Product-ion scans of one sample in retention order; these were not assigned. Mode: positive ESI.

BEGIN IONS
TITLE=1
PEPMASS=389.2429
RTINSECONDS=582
387.276 43
387.225 51
332.191 31
327.170 34
303.217 33
289.129 30
286.186 30
253.156 39
249.154 34
221.118 30
193.092 35
150.019 33
149.023 100
123.079 29
END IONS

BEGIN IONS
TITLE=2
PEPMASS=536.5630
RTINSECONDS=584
534.333 33
534.263 11
520.574 20
493.552 43
492.552 100
445.276 13
356.756 11
287.153 13
284.303 19
282.315 41
254.284 25
137.059 16
123.045 12
109.101 16
END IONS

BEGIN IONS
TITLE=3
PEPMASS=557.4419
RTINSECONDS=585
555.523 71
555.435 83
555.316 55
554.313 63
485.414 65
394.186 56
389.313 59
354.369 73
345.245 57
307.146 100
273.198 56
226.951 75
168.157 55
111.116 56
END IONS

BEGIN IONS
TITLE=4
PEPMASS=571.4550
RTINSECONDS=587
569.460 100
569.371 49
569.316 72
507.362 47
505.337 39
501.381 41
485.430 47
484.242 46
467.311 47
433.271 39
389.340 41
366.895 39
137.055 40
123.117 40
END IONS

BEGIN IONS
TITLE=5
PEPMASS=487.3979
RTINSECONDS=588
485.389 90
485.349 80
484.540 100
430.388 52
389.234 58
361.278 53
332.194 57
319.160 54
286.998 64
251.165 57
123.112 56
120.055 54
109.026 55
103.955 57
END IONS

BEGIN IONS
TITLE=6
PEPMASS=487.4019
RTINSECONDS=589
485.390 90
485.320 91
485.244 47
484.535 100
429.252 52
418.371 48
333.277 47
332.183 43
319.190 52
283.116 47
219.101 45
210.199 41
114.959 43
96.087 45
END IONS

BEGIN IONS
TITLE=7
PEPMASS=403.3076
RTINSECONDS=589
401.299 100
359.289 62
341.182 57
332.230 57
291.085 63
289.167 55
283.083 61
277.173 63
245.155 55
193.082 91
165.054 62
146.028 57
132.994 63
125.021 56
END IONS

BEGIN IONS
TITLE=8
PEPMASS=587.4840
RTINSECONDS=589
585.478 100
585.364 23
585.295 28
584.890 21
584.473 25
527.457 26
487.403 22
333.269 27
311.234 21
245.124 22
226.951 23
223.093 21
218.933 25
135.053 20
END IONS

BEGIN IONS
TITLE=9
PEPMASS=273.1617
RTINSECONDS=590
192.998 79
186.114 95
173.120 89
171.096 93
137.095 70
130.072 75
127.077 59
127.007 72
125.057 66
121.111 70
119.074 79
111.045 100
109.072 48
104.053 69
END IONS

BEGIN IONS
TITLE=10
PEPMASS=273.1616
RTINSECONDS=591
241.132 69
235.024 100
176.145 79
176.111 85
161.104 71
159.127 100
151.936 73
151.110 77
149.128 96
147.115 83
123.079 65
108.997 77
104.989 75
101.058 83
END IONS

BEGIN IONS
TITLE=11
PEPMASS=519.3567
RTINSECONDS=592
517.454 52
517.442 72
517.367 100
516.449 97
459.412 72
459.338 54
408.247 70
407.238 93
406.347 43
362.728 38
271.116 38
267.116 38
141.961 38
135.117 38
END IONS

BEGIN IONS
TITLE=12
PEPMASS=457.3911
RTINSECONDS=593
455.392 97
443.275 79
413.262 79
401.305 78
387.265 76
372.332 76
371.284 74
371.233 86
361.206 81
349.091 88
347.286 78
347.219 91
311.090 100
99.079 74
END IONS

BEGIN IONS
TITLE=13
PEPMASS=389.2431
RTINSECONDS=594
387.301 100
342.193 59
331.400 59
289.177 58
278.175 59
273.106 57
237.137 55
210.993 58
184.883 54
149.019 57
148.109 58
123.117 53
109.066 59
107.083 54
END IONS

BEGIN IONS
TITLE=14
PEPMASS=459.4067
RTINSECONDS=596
457.398 97
457.333 74
457.231 74
403.216 63
371.247 100
335.216 63
333.285 91
332.818 63
313.140 62
287.163 67
278.208 64
189.091 65
144.993 65
123.042 64
END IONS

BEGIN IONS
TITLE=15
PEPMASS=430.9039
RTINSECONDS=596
429.322 77
429.264 32
361.267 24
345.271 33
289.136 27
247.094 24
235.140 24
222.131 26
177.097 24
158.964 100
138.066 26
114.105 24
103.953 25
66.993 24
END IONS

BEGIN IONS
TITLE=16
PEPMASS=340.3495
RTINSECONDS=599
338.346 37
338.273 33
284.286 37
277.744 36
275.169 41
273.176 38
273.119 38
255.184 32
201.204 38
175.107 34
158.156 39
136.006 41
107.106 32
102.093 100
END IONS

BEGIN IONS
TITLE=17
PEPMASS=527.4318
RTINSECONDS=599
525.704 31
525.585 34
525.349 100
525.282 30
524.819 34
524.596 32
524.545 37
490.541 38
484.387 37
443.397 32
413.350 32
340.183 33
244.930 31
122.033 34
END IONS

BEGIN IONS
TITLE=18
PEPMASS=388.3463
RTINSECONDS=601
346.363 58
331.213 77
329.178 89
327.185 62
318.213 58
317.856 59
299.172 58
258.108 57
231.111 59
205.123 56
163.113 61
149.023 100
123.044 54
113.093 56
END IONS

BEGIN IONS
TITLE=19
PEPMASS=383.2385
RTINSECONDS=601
344.217 26
342.222 33
340.361 27
318.210 14
317.212 36
316.213 29
315.212 100
285.153 21
284.139 19
256.118 14
245.133 24
189.065 15
163.147 15
141.052 14
END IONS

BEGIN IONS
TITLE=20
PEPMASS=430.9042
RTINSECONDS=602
429.334 52
429.298 28
373.314 24
319.234 28
311.298 38
297.141 24
291.160 28
242.101 26
226.948 52
193.083 24
158.962 100
121.102 28
91.981 29
90.977 41
END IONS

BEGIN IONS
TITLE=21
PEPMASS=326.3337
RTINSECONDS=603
326.337 100
313.235 16
308.329 15
279.291 16
278.723 16
256.261 18
236.151 18
186.225 16
173.091 18
149.133 16
139.075 17
100.074 19
97.088 14
96.082 20
END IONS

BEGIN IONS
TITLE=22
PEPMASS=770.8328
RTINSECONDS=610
767.500 38
566.882 32
523.322 32
498.901 100
495.570 40
494.564 86
466.528 30
430.914 71
363.170 38
362.924 35
293.962 32
276.163 30
233.166 30
226.953 59
END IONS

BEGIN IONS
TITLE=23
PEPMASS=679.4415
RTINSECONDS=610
677.449 100
676.476 78
613.430 83
610.560 68
551.533 69
477.320 81
415.420 76
410.852 67
367.169 65
341.009 70
336.939 68
267.272 67
221.118 69
157.092 64
END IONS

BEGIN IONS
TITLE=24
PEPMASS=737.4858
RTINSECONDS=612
735.496 14
735.459 12
734.521 10
733.841 8
601.483 8
496.563 16
495.572 35
494.566 100
269.248 10
261.113 9
251.124 9
242.929 8
226.950 18
221.141 9
END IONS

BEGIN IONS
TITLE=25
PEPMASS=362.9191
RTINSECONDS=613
361.271 100
361.230 58
361.183 30
361.168 15
360.257 18
345.199 17
305.175 12
303.232 14
293.187 12
274.743 12
274.169 11
235.092 15
226.955 12
158.963 35
END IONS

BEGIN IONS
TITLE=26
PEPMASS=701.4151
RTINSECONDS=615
699.596 23
699.523 42
699.472 51
699.421 31
561.492 27
502.473 27
494.563 93
487.370 23
430.920 42
362.928 72
294.938 54
226.953 100
193.111 38
48.913 23
END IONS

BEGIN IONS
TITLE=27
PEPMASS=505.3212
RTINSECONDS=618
503.536 88
503.505 53
503.464 59
503.394 64
503.332 98
503.317 100
502.533 49
502.468 80
502.384 36
444.354 43
321.200 40
256.263 65
123.043 59
96.921 41
END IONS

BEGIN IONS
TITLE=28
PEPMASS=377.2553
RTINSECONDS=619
375.234 100
334.021 48
322.175 52
319.234 50
317.205 81
299.131 61
265.136 47
255.229 48
249.108 47
235.128 77
188.102 49
135.104 52
123.086 50
90.978 67
END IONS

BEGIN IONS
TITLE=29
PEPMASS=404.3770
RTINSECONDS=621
402.411 100
375.218 51
349.169 49
345.164 55
344.199 50
337.212 56
335.223 49
307.143 50
305.164 47
293.140 47
233.085 54
229.097 46
151.037 46
123.043 47
END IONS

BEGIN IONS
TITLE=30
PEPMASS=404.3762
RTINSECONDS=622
402.408 100
385.251 42
333.168 36
331.266 67
331.216 37
293.178 39
293.134 41
291.167 38
283.263 59
277.136 43
265.149 38
237.104 51
121.069 40
111.081 36
END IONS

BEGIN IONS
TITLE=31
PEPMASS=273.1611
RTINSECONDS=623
273.163 100
215.127 25
214.083 40
191.144 38
190.091 26
186.125 18
186.035 37
179.044 51
176.137 35
152.159 42
151.118 41
150.986 32
93.067 44
90.976 47
END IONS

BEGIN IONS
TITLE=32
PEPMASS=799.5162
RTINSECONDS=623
797.698 23
797.657 19
797.613 45
797.542 23
796.718 19
795.552 18
740.537 16
739.522 18
563.527 17
495.567 31
494.569 100
446.415 18
420.903 18
274.173 19
END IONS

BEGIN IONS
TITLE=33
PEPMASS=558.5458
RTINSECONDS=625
556.541 47
556.468 57
556.405 44
555.471 95
555.357 60
528.317 44
499.449 100
497.451 47
429.352 53
427.334 46
387.317 47
277.145 48
226.950 90
158.965 53
END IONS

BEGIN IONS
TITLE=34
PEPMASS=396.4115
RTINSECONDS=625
396.416 45
394.398 51
394.257 24
376.395 27
307.189 27
296.294 24
285.300 55
284.293 100
197.089 23
187.041 25
159.122 29
158.958 24
109.101 23
97.099 23
END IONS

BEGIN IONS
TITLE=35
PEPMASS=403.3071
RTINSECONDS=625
387.249 99
357.324 61
331.210 93
319.145 65
293.177 100
283.258 58
263.120 78
235.091 58
231.062 85
215.133 57
193.083 91
162.070 57
149.140 87
111.098 58
END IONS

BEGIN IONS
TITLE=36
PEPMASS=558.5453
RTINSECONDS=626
558.553 100
556.384 21
556.288 19
555.471 34
555.442 30
515.323 19
452.233 19
288.914 25
226.949 40
218.915 26
216.923 20
165.084 24
158.963 32
139.117 31
END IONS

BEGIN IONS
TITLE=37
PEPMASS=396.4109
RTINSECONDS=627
297.178 24
285.299 24
284.295 100
267.308 20
267.115 22
231.098 20
228.239 22
223.126 21
193.078 19
172.168 42
154.164 21
142.125 20
130.160 19
123.042 21
END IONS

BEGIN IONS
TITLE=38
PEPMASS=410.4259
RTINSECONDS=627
408.230 54
391.180 43
355.230 44
350.278 46
343.224 50
329.195 47
261.132 44
249.144 41
240.036 41
237.113 43
229.097 41
200.211 41
171.063 41
158.155 100
END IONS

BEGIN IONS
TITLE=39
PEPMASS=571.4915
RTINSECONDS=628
569.484 16
569.312 7
535.240 100
519.210 6
504.331 5
479.176 7
473.426 5
461.290 6
417.368 5
371.166 6
319.152 6
315.228 5
226.947 7
158.963 8
END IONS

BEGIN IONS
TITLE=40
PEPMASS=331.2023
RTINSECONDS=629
329.193 75
263.153 75
257.130 66
219.136 68
194.100 73
177.158 63
176.100 73
176.076 68
174.101 78
149.091 66
145.092 100
135.081 68
123.090 80
113.066 63
END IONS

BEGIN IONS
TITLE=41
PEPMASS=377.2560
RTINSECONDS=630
375.247 100
375.220 31
335.186 28
319.223 31
291.194 41
235.096 33
219.101 26
215.045 27
207.116 26
205.088 27
201.057 32
173.018 29
166.098 28
123.037 30
END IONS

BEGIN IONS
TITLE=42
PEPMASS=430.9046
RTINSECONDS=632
429.329 36
429.294 50
429.264 29
428.382 16
391.283 12
367.257 16
345.286 16
312.299 15
311.293 16
233.078 19
226.952 24
191.074 12
158.964 100
109.101 12
END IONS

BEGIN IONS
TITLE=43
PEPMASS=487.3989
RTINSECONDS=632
485.399 99
485.360 100
485.224 69
484.525 79
445.289 57
340.227 55
312.299 62
291.147 58
287.126 62
261.110 72
228.260 55
158.964 88
145.101 66
123.042 55
END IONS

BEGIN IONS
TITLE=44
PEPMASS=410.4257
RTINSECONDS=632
407.346 62
407.246 67
361.270 63
343.240 81
306.177 73
302.220 73
287.092 78
284.297 100
268.168 66
235.091 65
221.103 65
191.171 71
158.157 66
121.028 68
END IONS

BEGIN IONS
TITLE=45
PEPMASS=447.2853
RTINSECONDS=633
447.291 100
445.361 17
445.338 18
445.275 29
445.243 8
445.209 9
409.208 8
387.286 8
386.334 9
291.152 8
275.136 6
193.083 8
165.088 11
121.102 6
END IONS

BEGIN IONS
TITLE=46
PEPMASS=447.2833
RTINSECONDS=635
445.361 100
445.331 51
445.276 68
445.241 53
431.360 26
426.298 26
359.220 28
309.169 25
291.133 25
279.210 25
277.184 25
211.789 25
165.090 48
158.961 40
END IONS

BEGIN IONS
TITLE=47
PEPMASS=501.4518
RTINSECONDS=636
499.448 100
499.387 26
499.288 21
498.585 20
498.284 16
443.339 22
436.318 17
432.787 18
389.258 24
329.400 16
275.162 16
226.953 40
159.968 22
158.965 99
END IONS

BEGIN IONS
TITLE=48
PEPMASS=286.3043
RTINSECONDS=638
284.332 100
284.159 28
271.149 25
270.189 35
244.171 30
229.127 25
226.124 25
215.115 26
207.108 22
199.137 18
189.050 31
156.805 30
156.183 34
126.096 35
END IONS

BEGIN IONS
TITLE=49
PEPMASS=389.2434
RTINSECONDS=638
387.286 99
387.206 67
386.263 60
373.235 76
331.154 64
317.154 64
308.295 64
305.248 61
291.184 100
288.159 57
263.133 67
221.114 60
172.223 61
91.060 80
END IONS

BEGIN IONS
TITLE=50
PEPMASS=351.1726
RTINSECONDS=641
349.321 44
347.690 29
336.359 100
333.756 30
298.313 54
294.139 41
293.135 43
284.294 29
277.147 31
217.043 39
194.097 33
174.085 33
137.052 33
126.130 41
END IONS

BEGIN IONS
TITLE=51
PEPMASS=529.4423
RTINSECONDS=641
527.887 72
527.429 76
527.322 100
527.286 100
467.378 69
459.338 52
443.388 56
431.388 57
321.175 50
271.149 56
261.110 65
226.950 100
221.165 54
158.964 84
END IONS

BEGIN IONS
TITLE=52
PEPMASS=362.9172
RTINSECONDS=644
361.272 100
361.233 46
361.190 14
361.134 13
292.122 10
277.173 11
243.127 12
226.952 15
219.107 10
165.089 13
158.963 66
123.042 22
111.083 11
90.976 12
END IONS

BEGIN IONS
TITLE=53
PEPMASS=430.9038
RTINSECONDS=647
429.330 21
429.296 20
373.197 20
311.297 46
261.112 17
229.872 21
226.956 20
215.124 22
159.974 15
158.964 100
145.099 17
132.989 16
91.983 17
90.978 24
END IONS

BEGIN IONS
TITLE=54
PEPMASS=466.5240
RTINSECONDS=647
464.378 24
464.307 100
464.252 33
463.303 52
331.190 21
321.225 22
314.342 26
254.288 20
242.285 25
237.113 25
195.072 21
181.079 42
121.069 21
71.957 20
END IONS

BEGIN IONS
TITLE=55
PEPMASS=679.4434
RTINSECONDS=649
677.475 78
677.426 100
607.403 65
574.880 40
551.333 42
545.445 51
433.001 43
421.290 51
369.159 38
293.130 36
226.955 51
200.958 37
149.060 40
130.157 100
END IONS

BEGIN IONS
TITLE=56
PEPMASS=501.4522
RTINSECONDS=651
501.457 57
499.428 48
499.386 46
499.289 30
498.587 23
485.395 22
467.703 25
459.266 23
443.344 49
387.242 40
226.950 66
158.964 100
123.039 25
90.978 31
END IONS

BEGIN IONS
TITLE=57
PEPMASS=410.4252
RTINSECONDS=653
317.377 41
303.203 40
275.119 36
274.156 40
248.112 37
224.105 36
217.122 39
207.099 40
189.061 40
186.184 66
178.124 40
158.971 41
158.157 100
133.097 44
END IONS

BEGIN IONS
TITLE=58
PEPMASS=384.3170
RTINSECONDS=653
382.238 56
317.207 80
317.164 45
287.145 59
241.135 47
225.076 50
209.930 47
209.144 46
179.156 64
137.090 50
130.157 60
123.117 100
121.067 94
115.074 55
END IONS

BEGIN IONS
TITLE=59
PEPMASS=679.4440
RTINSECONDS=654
677.442 100
583.517 53
564.377 52
516.567 51
409.128 77
371.169 56
343.229 54
313.200 56
270.977 84
249.157 66
191.185 51
186.125 56
153.094 54
135.000 72
END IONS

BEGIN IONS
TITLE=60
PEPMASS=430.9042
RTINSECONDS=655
429.369 11
429.329 22
429.296 26
429.248 14
363.178 11
361.200 9
319.184 10
315.181 9
275.172 11
227.947 10
226.952 100
183.102 9
166.091 11
158.962 71
END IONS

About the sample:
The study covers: Acropora, Porites
Mass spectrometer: maXis
Study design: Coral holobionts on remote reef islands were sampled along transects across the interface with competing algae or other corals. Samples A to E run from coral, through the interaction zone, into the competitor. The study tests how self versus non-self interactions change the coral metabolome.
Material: coral or algae tissue disc
Extract: 70% methanol
Setting: Malden island
Transect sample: C
Method: maXis qTOF positive mode
Title: Southern Line Islands Coral Interactions metabolome
Repository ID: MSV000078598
